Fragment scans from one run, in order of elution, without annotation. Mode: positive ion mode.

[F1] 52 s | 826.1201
622.029 100
188.070 27
203.139 17
623.031 14
205.097 9
132.102 3
206.101 3
189.072 3
204.141 2
624.034 2
146.059 2

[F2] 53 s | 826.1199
622.028 100
188.070 26
623.030 15
205.097 12
203.138 10
189.072 3
206.100 2
624.039 2

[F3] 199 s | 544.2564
136.075 100
156.078 32
279.098 23
251.104 23
255.145 21
137.079 19
242.116 14
110.070 11
155.079 11
233.093 11
224.103 9
245.074 8
167.081 8
217.081 8
298.174 8
185.093 7
408.141 7
280.167 6
455.256 5
207.110 5
309.194 5
316.113 5

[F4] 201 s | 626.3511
623.032 100
624.035 32
329.182 32
626.351 26
197.128 12
199.108 11
541.011 10
171.114 9
212.103 9
296.159 8
395.228 8
169.134 7
526.321 7
298.177 6
527.287 6
622.031 6
330.179 6
429.274 5
232.130 5
508.311 5
430.229 5
312.156 4

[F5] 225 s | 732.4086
413.241 100
316.186 24
414.242 23
226.156 12
308.198 12
195.114 9
695.410 9
211.142 8
228.135 7
357.178 7
574.818 6
526.305 6
72.084 6
525.310 6
484.286 5
624.366 5
696.420 5
183.149 5
396.257 5
212.148 5
70.067 5
169.094 4

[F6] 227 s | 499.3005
129.101 100
186.123 61
143.117 42
455.297 35
283.141 34
227.102 24
211.145 18
199.109 18
183.149 18
84.081 18
285.192 15
396.224 12
196.107 12
86.095 11
370.286 10
340.186 10
413.251 10
171.114 9
437.287 9
475.291 9
456.294 9
300.163 9

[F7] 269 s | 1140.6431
1140.637 100
529.272 19
832.445 15
831.437 15
838.487 12
625.367 10
642.349 9
951.562 7
183.147 7
430.211 6
839.482 6
739.422 6
478.302 6
643.364 6
512.253 5

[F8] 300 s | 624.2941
622.029 100
540.006 12
477.988 5
558.019 4
475.993 3
393.970 3
455.988 2

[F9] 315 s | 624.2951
622.029 100
540.005 11
477.990 4
558.016 4
475.994 2
455.989 2
393.973 2

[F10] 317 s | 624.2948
622.029 100
540.006 10
477.989 4
558.017 4
393.971 2
475.993 2

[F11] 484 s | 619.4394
619.440 100
540.005 96
477.988 35
558.020 30
393.968 20
475.997 15
455.990 14
331.953 12
351.960 12
413.977 12
415.975 9
541.007 7
309.954 6
289.943 5
329.957 5
494.005 4
291.938 4
395.965 4
457.980 4
353.960 3
245.935 3
269.934 3

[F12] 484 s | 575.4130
575.414 100
135.002 2
531.259 2

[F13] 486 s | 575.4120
575.414 100

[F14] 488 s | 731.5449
184.073 100
377.267 79
378.270 20
339.286 7
185.075 4
323.200 4

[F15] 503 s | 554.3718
554.371 100
135.002 4

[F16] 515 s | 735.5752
379.282 100
184.073 56
380.286 21
185.076 11
517.802 4
381.279 3

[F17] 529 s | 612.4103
612.416 100
135.007 4

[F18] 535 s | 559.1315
559.131 100
225.046 3

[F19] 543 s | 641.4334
641.435 100
135.002 3

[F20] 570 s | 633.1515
633.150 100
226.949 2
357.071 2

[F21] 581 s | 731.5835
728.498 100
729.001 88
184.073 45
339.288 42
729.501 35
729.997 12
341.296 6
728.922 5

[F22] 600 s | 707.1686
707.170 100
200.952 3

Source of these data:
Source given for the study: food metagenome
Instrument: maXis
Study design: Food and beverage samples (tea, coffee, tomato, meat, milk and yogurt) were profiled by untargeted LC-MS/MS as part of a FoodOmics class project. The design is mainly a survey of food types, with some time-course tomato samples.
Material: turkey
Method: C18 reversed-phase UHPLC, maXis Impact, positive mode
Extract: ethanol
Study: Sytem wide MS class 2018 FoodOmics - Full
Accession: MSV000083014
